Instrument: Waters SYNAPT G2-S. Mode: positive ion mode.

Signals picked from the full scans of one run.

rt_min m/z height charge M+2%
10.34 209.150 7.9e2 - -
10.34 121.022 5.5e2 - -
10.34 281.101 4.9e2 - -
10.37 373.277 2.6e3 - -
10.37 337.255 8.9e2 1 -
10.39 267.156 7.0e2 - -
10.39 269.172 1.1e3 - -
10.39 299.184 8.4e2 - -
10.40 250.998 2.5e3 - -
10.40 98.977 2.1e3 - -
10.40 252.995 1.8e3 - -
10.40 327.009 1.4e3 - -
10.40 785.305 1.2e3 1 18
10.40 176.984 1.2e3 - -
10.40 329.007 1.1e3 - -
10.40 352.987 9.5e2 - -
10.40 249.182 7.2e2 - -
10.43 348.993 3.3e3 1 73
10.43 376.263 2.9e3 - -
10.43 174.987 2.6e3 - -
10.43 460.202 2.0e3 1 -
10.43 769.332 8.4e2 1 -
10.43 635.196 5.7e2 - -
10.46 476.177 7.3e2 - -
10.48 350.257 1.5e3 1 -
10.48 317.137 4.9e2 - -
10.50 115.957 6.3e2 - -
10.54 252.121 1.2e3 - -
10.56 214.123 2.8e3 - -
10.56 215.124 9.0e2 - -
10.56 101.993 4.8e2 - -
10.57 325.214 5.1e2 - -
10.60 139.982 2.2e3 - -
10.60 535.349 1.2e3 2 -
10.62 285.203 8.8e2 - -
10.62 523.186 8.5e2 - -
10.62 272.293 7.1e2 - -
10.62 228.265 5.7e2 - -
10.62 329.232 2.1e3 1 -
10.62 273.166 6.7e2 - -
10.62 507.209 6.0e2 - -
10.67 453.175 1.1e4 1 9
10.67 437.201 6.1e3 1 -
10.67 355.266 5.8e3 - -
10.67 415.218 3.0e3 1 -
10.67 409.289 1.9e3 - -
10.67 119.079 1.6e3 - -
10.67 374.331 1.5e3 - -
10.67 413.272 6.8e2 1 -
10.70 258.278 1.5e3 - -
10.70 304.301 1.5e3 - -
10.70 268.261 1.2e3 - -
10.70 371.331 8.9e2 - -
10.70 267.157 6.9e2 - -
10.78 209.186 2.5e3 1 -
10.78 213.181 6.7e2 - -
10.78 241.882 5.0e2 - -
10.80 141.952 7.6e2 - -
10.80 72.930 6.1e2 - -
10.81 239.159 8.7e2 - -
10.81 377.171 7.7e2 - -
10.81 241.175 4.9e2 - -
10.87 357.282 1.3e6 - -
10.87 358.285 5.4e5 1 -
10.87 339.270 1.4e5 1 2
10.87 321.259 5.4e4 1 3
10.87 275.199 3.5e4 1 -
10.87 247.167 2.4e4 1 -
10.87 215.176 1.7e4 - -
10.87 201.159 1.6e4 1 -
10.87 175.143 1.5e4 1 -
10.87 243.208 1.5e4 - -
10.87 161.126 1.5e4 - -
10.87 257.225 1.3e4 1 -
10.87 221.150 1.3e4 1 -
10.87 449.227 1.0e4 1 42
10.87 189.159 9.7e3 - -
10.87 147.111 9.7e3 - -
10.87 261.183 9.7e3 - -
10.87 447.227 8.9e3 1 -
10.87 195.133 8.9e3 - -
10.87 135.110 8.8e3 - -
10.87 229.192 8.8e3 - -
10.87 149.126 7.7e3 - -
10.87 301.216 7.6e3 - -
10.87 431.254 7.5e3 - -
10.87 411.203 7.4e3 - -
10.87 207.134 6.1e3 - -
10.87 133.095 6.0e3 - -
10.87 289.215 6.0e3 - -
10.87 375.293 5.6e3 - -
10.87 159.111 5.6e3 - -
10.87 203.175 5.5e3 - -
10.87 490.256 5.5e3 - -
10.87 181.117 5.5e3 1 28
10.87 235.166 5.2e3 - -
10.87 119.078 5.2e3 - -
10.87 472.244 4.9e3 - -
10.87 145.095 4.6e3 - -
10.87 187.143 4.5e3 - -
